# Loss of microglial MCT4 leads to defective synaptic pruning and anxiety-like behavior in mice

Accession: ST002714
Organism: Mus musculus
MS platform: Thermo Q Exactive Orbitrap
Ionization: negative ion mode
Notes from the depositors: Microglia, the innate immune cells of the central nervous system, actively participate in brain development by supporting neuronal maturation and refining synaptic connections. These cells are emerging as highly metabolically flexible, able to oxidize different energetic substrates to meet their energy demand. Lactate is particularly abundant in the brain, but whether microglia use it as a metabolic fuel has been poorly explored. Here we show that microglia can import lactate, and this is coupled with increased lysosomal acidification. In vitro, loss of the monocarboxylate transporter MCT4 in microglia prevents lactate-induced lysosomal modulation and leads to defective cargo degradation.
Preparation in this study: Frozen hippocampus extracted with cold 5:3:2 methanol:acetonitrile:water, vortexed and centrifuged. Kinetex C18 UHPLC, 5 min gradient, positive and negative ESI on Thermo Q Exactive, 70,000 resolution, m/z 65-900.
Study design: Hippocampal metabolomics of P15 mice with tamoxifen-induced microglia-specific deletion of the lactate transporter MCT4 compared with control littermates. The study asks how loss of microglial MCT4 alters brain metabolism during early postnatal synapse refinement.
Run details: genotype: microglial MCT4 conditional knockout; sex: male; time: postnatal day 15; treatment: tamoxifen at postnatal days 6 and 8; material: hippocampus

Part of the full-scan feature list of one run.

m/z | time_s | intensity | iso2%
255.100 | 194 | 7.1e3 | -
186.077 | 194 | 9.2e4 | -
136.050 | 194 | 6.9e4 | -
163.061 | 194 | 6.5e4 | -
105.044 | 194 | 6.2e4 | -
95.024 | 194 | 6.2e4 | -
148.050 | 194 | 6.0e4 | -
82.039 | 194 | 5.3e4 | -
82.028 | 194 | 5.3e4 | -
110.034 | 194 | 4.9e4 | -
150.066 | 194 | 3.8e4 | -
138.066 | 194 | 3.4e4 | -
160.062 | 194 | 3.2e4 | -
211.073 | 194 | 3.1e4 | -
80.024 | 194 | 2.9e4 | -
389.330 | 194 | 2.6e4 | -
162.066 | 194 | 2.5e4 | -
108.055 | 194 | 2.5e4 | -
168.988 | 194 | 2.5e4 | -
134.071 | 194 | 2.5e4 | -
188.093 | 194 | 2.3e4 | -
227.104 | 194 | 2.1e4 | -
162.077 | 194 | 2.0e4 | -
94.040 | 194 | 2.0e4 | -
165.077 | 194 | 1.7e4 | -
216.088 | 194 | 1.4e4 | -
81.044 | 194 | 1.3e4 | -
216.052 | 194 | 8.0e3 | -
100.002 | 194 | 8.0e3 | -
139.050 | 194 | 7.2e3 | -
224.057 | 194 | 6.8e3 | -
164.045 | 195 | 1.7e4 | -
154.027 | 195 | 1.3e4 | -
155.023 | 195 | 1.1e4 | -
135.038 | 195 | 1.0e4 | -
105.019 | 195 | 1.0e4 | -
176.045 | 195 | 7.9e3 | -
237.053 | 195 | 6.7e3 | -
125.899 | 196 | 1.0e4 | -
73.028 | 197 | 8.1e3 | -
110.974 | 197 | 5.1e3 | -
237.098 | 197 | 6.3e3 | -
131.060 | 198 | 7.9e3 | -
201.041 | 199 | 1.1e4 | -
152.001 | 199 | 8.7e3 | -
96.055 | 199 | 3.3e4 | -
123.066 | 199 | 6.8e3 | -
199.081 | 199 | 5.9e3 | -
121.028 | 200 | 4.9e4 | -
107.036 | 200 | 3.8e4 | -
228.100 | 200 | 8.4e3 | -
369.268 | 200 | 6.2e3 | -
276.053 | 200 | 5.9e3 | -
617.482 | 200 | 1.7e4 | -
187.081 | 200 | 9.4e3 | -
106.036 | 200 | 3.9e4 | -
121.039 | 200 | 3.0e4 | -
157.014 | 200 | 2.8e4 | -
146.054 | 200 | 2.4e4 | -
98.011 | 200 | 2.2e4 | -
67.029 | 200 | 2.1e4 | -
202.073 | 200 | 2.1e4 | -
137.045 | 200 | 2.1e4 | -
213.052 | 200 | 2.0e4 | -
177.041 | 200 | 2.0e4 | -
109.998 | 200 | 1.7e4 | -
96.019 | 200 | 1.5e4 | -
211.037 | 200 | 1.3e4 | -
115.029 | 200 | 1.3e4 | -
191.056 | 200 | 1.2e4 | -
238.084 | 200 | 1.2e4 | -
187.025 | 200 | 1.1e4 | -
172.070 | 200 | 1.1e4 | -
77.013 | 200 | 1.0e4 | -
139.025 | 200 | 9.7e3 | -
736.492 | 200 | 9.0e3 | -
100.014 | 200 | 8.2e3 | -
74.023 | 200 | 7.9e3 | -
94.003 | 201 | 1.0e5 | -
133.014 | 201 | 1.0e5 | -
80.000 | 201 | 9.9e4 | -
155.035 | 201 | 9.6e4 | -
100.998 | 201 | 9.6e4 | -
107.024 | 201 | 9.4e4 | -
97.003 | 201 | 8.8e4 | -
170.046 | 201 | 8.7e4 | -
66.008 | 201 | 8.7e4 | -
102.008 | 201 | 8.6e4 | -
161.046 | 201 | 8.5e4 | -
89.013 | 201 | 8.2e4 | -
156.030 | 201 | 8.1e4 | -
144.019 | 201 | 7.8e4 | -
119.024 | 201 | 7.7e4 | -
158.046 | 201 | 7.5e4 | -
107.011 | 201 | 7.0e4 | -
103.016 | 201 | 7.0e4 | -
146.035 | 201 | 6.6e4 | -
184.062 | 201 | 6.5e4 | -
173.045 | 201 | 6.3e4 | -
123.030 | 201 | 6.2e4 | -
174.041 | 201 | 6.1e4 | -
142.015 | 201 | 6.1e4 | -
119.035 | 201 | 5.9e4 | -
65.997 | 201 | 5.8e4 | -
130.027 | 201 | 5.6e4 | -
182.046 | 201 | 5.5e4 | -
149.046 | 201 | 5.4e4 | -
186.041 | 201 | 5.3e4 | -
109.003 | 201 | 5.0e4 | -
136.014 | 201 | 4.9e4 | -
142.040 | 201 | 4.8e4 | -
138.030 | 201 | 4.3e4 | -
163.025 | 201 | 4.3e4 | -
168.030 | 201 | 4.3e4 | -
169.051 | 201 | 4.2e4 | -
196.062 | 201 | 4.2e4 | -
133.998 | 201 | 4.1e4 | -
188.057 | 201 | 4.1e4 | -
128.011 | 201 | 4.1e4 | -
172.025 | 201 | 4.1e4 | -
121.014 | 201 | 4.0e4 | -
106.003 | 201 | 4.0e4 | -
158.035 | 201 | 4.0e4 | -
96.008 | 201 | 4.0e4 | -
175.061 | 201 | 4.0e4 | -
121.998 | 201 | 4.0e4 | -
171.030 | 201 | 3.9e4 | -
79.029 | 201 | 3.9e4 | -
98.023 | 201 | 3.7e4 | -
150.030 | 201 | 3.3e4 | -
123.019 | 201 | 3.3e4 | -
111.018 | 201 | 3.3e4 | -
132.030 | 201 | 3.1e4 | -
144.043 | 201 | 3.1e4 | -
198.041 | 201 | 3.0e4 | -
197.057 | 201 | 3.0e4 | -
200.057 | 201 | 3.0e4 | -
160.025 | 201 | 2.9e4 | -
175.025 | 201 | 2.8e4 | -
148.014 | 201 | 2.8e4 | -
140.024 | 201 | 2.8e4 | -
184.025 | 201 | 2.8e4 | -
144.030 | 201 | 2.8e4 | -
135.019 | 201 | 2.7e4 | -
167.035 | 201 | 2.6e4 | -
104.011 | 201 | 2.5e4 | -
209.057 | 201 | 2.4e4 | -
158.010 | 201 | 2.4e4 | -
162.041 | 201 | 2.3e4 | -
151.025 | 201 | 2.3e4 | -
79.016 | 201 | 2.3e4 | -
106.016 | 201 | 2.3e4 | -
82.016 | 201 | 2.2e4 | -
128.024 | 201 | 2.1e4 | -
183.041 | 201 | 2.1e4 | -
114.008 | 201 | 2.1e4 | -
160.014 | 201 | 2.1e4 | -
185.046 | 201 | 2.1e4 | -
84.008 | 201 | 2.1e4 | -
165.040 | 201 | 2.1e4 | -
162.030 | 201 | 2.0e4 | -
212.057 | 201 | 2.0e4 | -
161.009 | 201 | 2.0e4 | -
169.014 | 201 | 1.9e4 | -
195.041 | 201 | 1.9e4 | -
105.032 | 201 | 1.8e4 | -
132.006 | 201 | 1.8e4 | -
149.009 | 201 | 1.8e4 | -
181.051 | 201 | 1.8e4 | -
189.041 | 201 | 1.7e4 | -
227.068 | 201 | 1.7e4 | -
154.027 | 201 | 1.7e4 | -
185.057 | 201 | 1.7e4 | -
169.038 | 201 | 1.7e4 | -
119.047 | 201 | 1.7e4 | -
145.027 | 201 | 1.5e4 | -
208.062 | 201 | 1.5e4 | -
225.052 | 201 | 1.5e4 | -
176.057 | 201 | 1.4e4 | -
207.042 | 201 | 1.4e4 | -
174.030 | 201 | 1.4e4 | -
105.008 | 201 | 1.4e4 | -
123.006 | 201 | 1.3e4 | -
199.036 | 201 | 1.3e4 | -
156.019 | 201 | 1.3e4 | -
105.019 | 201 | 1.3e4 | -
172.051 | 201 | 1.2e4 | -
235.073 | 201 | 1.2e4 | -
129.044 | 201 | 1.2e4 | -
140.045 | 201 | 1.1e4 | -
210.041 | 201 | 1.1e4 | -
239.068 | 201 | 1.1e4 | -
228.088 | 201 | 1.1e4 | -
202.036 | 201 | 1.1e4 | -
173.065 | 201 | 1.0e4 | -
145.998 | 201 | 1.0e4 | -
197.046 | 201 | 1.0e4 | -
160.038 | 201 | 1.0e4 | -
216.052 | 201 | 1.0e4 | -
204.052 | 201 | 9.9e3 | -
187.036 | 201 | 9.7e3 | -
226.073 | 201 | 9.4e3 | -
179.056 | 201 | 9.1e3 | -
124.998 | 201 | 9.0e3 | -
189.088 | 201 | 8.7e3 | -
237.053 | 201 | 8.5e3 | -
212.068 | 201 | 8.3e3 | -
547.421 | 201 | 8.2e3 | -
222.053 | 201 | 7.7e3 | -
167.020 | 201 | 7.3e3 | -
193.072 | 201 | 7.1e3 | -
146.071 | 202 | 3.9e4 | -
135.055 | 202 | 1.2e4 | -
264.100 | 202 | 1.2e4 | -
203.093 | 202 | 6.2e3 | -
161.082 | 203 | 4.1e4 | -
173.082 | 203 | 4.0e4 | -
106.043 | 203 | 3.5e4 | -
205.072 | 203 | 2.9e4 | -
252.100 | 203 | 2.7e4 | -
148.061 | 203 | 2.4e4 | -
187.073 | 203 | 2.1e4 | -
134.058 | 203 | 1.9e4 | -
201.089 | 203 | 1.9e4 | -
133.059 | 203 | 1.6e4 | -
158.071 | 203 | 1.6e4 | -
229.084 | 203 | 1.3e4 | -
204.088 | 203 | 1.2e4 | -
80.915 | 203 | 9.6e3 | -
180.033 | 203 | 3.9e4 | -
298.156 | 203 | 5.9e3 | -
618.484 | 204 | 6.3e3 | -
451.324 | 204 | 7.2e3 | -
68.013 | 205 | 5.3e4 | -
128.011 | 205 | 2.2e4 | -
115.013 | 205 | 2.2e4 | -
152.001 | 205 | 9.5e3 | -
164.082 | 205 | 8.4e3 | -
269.248 | 205 | 8.4e3 | -
198.078 | 206 | 5.6e4 | -
174.077 | 206 | 3.4e4 | -
190.072 | 206 | 1.7e4 | -
340.203 | 206 | 1.2e4 | -
178.061 | 206 | 1.2e4 | -
241.084 | 206 | 1.1e4 | -
755.526 | 206 | 1.1e4 | -
243.099 | 206 | 1.1e4 | -
306.200 | 206 | 9.1e3 | -
148.070 | 206 | 8.9e3 | -
149.993 | 206 | 7.9e3 | -
199.097 | 206 | 7.9e3 | -
108.032 | 206 | 7.4e3 | -
536.406 | 206 | 7.0e3 | -
248.581 | 206 | 7.0e3 | -
223.073 | 207 | 2.4e4 | -
158.059 | 207 | 6.2e3 | -
172.038 | 207 | 6.2e3 | -
276.053 | 208 | 1.0e4 | -
78.917 | 208 | 7.1e3 | -
273.134 | 208 | 6.7e3 | -
224.093 | 208 | 1.2e4 | -
214.036 | 208 | 7.8e3 | -
170.010 | 208 | 6.9e3 | -
99.990 | 208 | 6.7e3 | -
329.269 | 209 | 2.5e4 | -
160.050 | 209 | 2.3e4 | -
158.010 | 209 | 1.9e4 | -
119.060 | 209 | 1.6e4 | -
121.059 | 209 | 1.3e4 | -
160.070 | 209 | 1.1e4 | -
176.045 | 209 | 8.3e3 | -
149.034 | 209 | 7.0e3 | -
188.020 | 209 | 6.9e3 | -
161.912 | 209 | 6.6e3 | -
104.024 | 209 | 9.8e4 | -
132.019 | 209 | 8.8e4 | -
379.252 | 209 | 7.4e4 | -
94.003 | 209 | 7.3e4 | -
97.003 | 209 | 5.8e4 | -
65.997 | 209 | 5.3e4 | -
107.011 | 209 | 3.7e4 | -
445.371 | 209 | 3.6e4 | -
121.998 | 209 | 3.3e4 | -
319.240 | 209 | 3.3e4 | -
171.030 | 209 | 2.9e4 | -
133.039 | 209 | 2.5e4 | -
98.034 | 209 | 2.2e4 | -
121.003 | 209 | 2.0e4 | -
757.656 | 209 | 1.8e4 | -
125.034 | 209 | 1.5e4 | -
85.003 | 209 | 1.2e4 | -
133.027 | 209 | 1.0e4 | -
589.468 | 209 | 1.0e4 | -
92.013 | 209 | 6.6e3 | -
169.026 | 209 | 5.7e3 | -
177.077 | 210 | 2.7e4 | -
116.933 | 210 | 2.2e4 | -
174.066 | 210 | 8.6e3 | -
193.072 | 210 | 8.3e3 | -
241.120 | 210 | 7.6e3 | -
109.014 | 210 | 6.7e3 | -
113.034 | 210 | 6.3e3 | -
293.127 | 211 | 7.7e3 | -
131.060 | 211 | 7.5e3 | -
228.100 | 211 | 6.4e3 | -
213.015 | 211 | 6.5e3 | -
157.086 | 211 | 5.2e3 | -
139.025 | 212 | 7.0e3 | -
547.421 | 212 | 6.6e3 | -
485.271 | 212 | 7.3e3 | -
641.570 | 213 | 7.5e3 | -
451.325 | 213 | 6.6e3 | -
764.515 | 213 | 7.0e3 | -
536.406 | 213 | 6.6e3 | -
242.985 | 214 | 5.3e3 | -
116.933 | 215 | 2.7e4 | -
167.020 | 215 | 8.7e3 | -
164.082 | 215 | 6.0e3 | -
221.103 | 215 | 5.2e3 | -
255.100 | 215 | 6.0e3 | -
128.011 | 216 | 4.1e4 | -
183.030 | 216 | 3.2e4 | -
166.015 | 216 | 2.8e4 | -
129.032 | 216 | 2.6e4 | -
194.046 | 216 | 2.3e4 | -
160.014 | 216 | 2.0e4 | -
155.022 | 216 | 1.8e4 | -
221.057 | 216 | 1.6e4 | -
210.041 | 216 | 1.4e4 | -
156.019 | 216 | 1.4e4 | -
154.040 | 216 | 1.4e4 | -
223.037 | 216 | 1.3e4 | -
170.010 | 216 | 1.2e4 | -
237.053 | 216 | 1.2e4 | -
224.068 | 216 | 9.5e3 | -
235.073 | 216 | 9.5e3 | -
105.019 | 216 | 8.3e3 | -
176.045 | 216 | 7.6e3 | -
122.071 | 216 | 5.5e3 | -
409.311 | 216 | 2.0e4 | -
279.029 | 216 | 1.2e4 | -
276.029 | 217 | 2.3e4 | -
118.917 | 217 | 1.9e4 | -
307.194 | 217 | 5.8e3 | -
116.932 | 217 | 2.9e4 | -
66.016 | 217 | 6.3e3 | -
94.028 | 217 | 6.1e3 | -
221.066 | 218 | 7.4e3 | -
156.000 | 218 | 4.9e3 | -
305.197 | 218 | 6.9e4 | -
419.151 | 218 | 1.7e4 | -
112.987 | 218 | 1.0e4 | -
421.148 | 218 | 8.0e3 | -
618.484 | 218 | 7.6e3 | -
139.050 | 218 | 6.4e3 | -
571.325 | 218 | 6.2e3 | -
193.072 | 218 | 6.1e3 | -
239.092 | 218 | 5.7e3 | -
677.549 | 219 | 8.0e4 | 44
443.242 | 219 | 5.9e4 | 46
116.931 | 219 | 1.6e4 | -
569.328 | 219 | 1.6e4 | -
126.030 | 219 | 9.9e3 | -
641.570 | 219 | 8.0e3 | -
403.288 | 219 | 7.4e3 | -
818.590 | 219 | 6.8e3 | -
820.563 | 219 | 6.8e3 | -
451.325 | 219 | 6.6e3 | -
112.014 | 219 | 6.4e3 | -
341.174 | 219 | 9.9e4 | 40
121.028 | 219 | 6.7e4 | -
277.051 | 219 | 4.8e4 | -
116.923 | 219 | 2.1e4 | -
594.375 | 219 | 1.6e4 | -
653.458 | 219 | 1.2e4 | -
468.289 | 219 | 1.1e4 | -
701.538 | 219 | 8.3e3 | -
237.098 | 219 | 8.3e3 | -
241.108 | 219 | 8.2e3 | -
230.104 | 219 | 7.6e3 | -
513.358 | 219 | 7.2e3 | -
116.923 | 220 | 2.7e4 | -
189.077 | 221 | 2.7e4 | -
108.038 | 221 | 2.4e4 | -
240.100 | 221 | 1.4e4 | -
221.103 | 221 | 9.7e3 | -
254.116 | 221 | 9.7e3 | -
189.088 | 221 | 8.9e3 | -
191.093 | 221 | 8.9e3 | -
208.062 | 221 | 8.5e3 | -
117.027 | 221 | 8.3e3 | -
228.100 | 221 | 8.3e3 | -
369.257 | 221 | 7.7e3 | -
174.030 | 221 | 7.4e3 | -
110.043 | 221 | 6.9e3 | -
214.109 | 221 | 6.5e3 | -
152.045 | 222 | 1.1e4 | -
216.052 | 222 | 7.5e3 | -
97.039 | 223 | 4.0e4 | -
237.053 | 223 | 8.9e3 | -
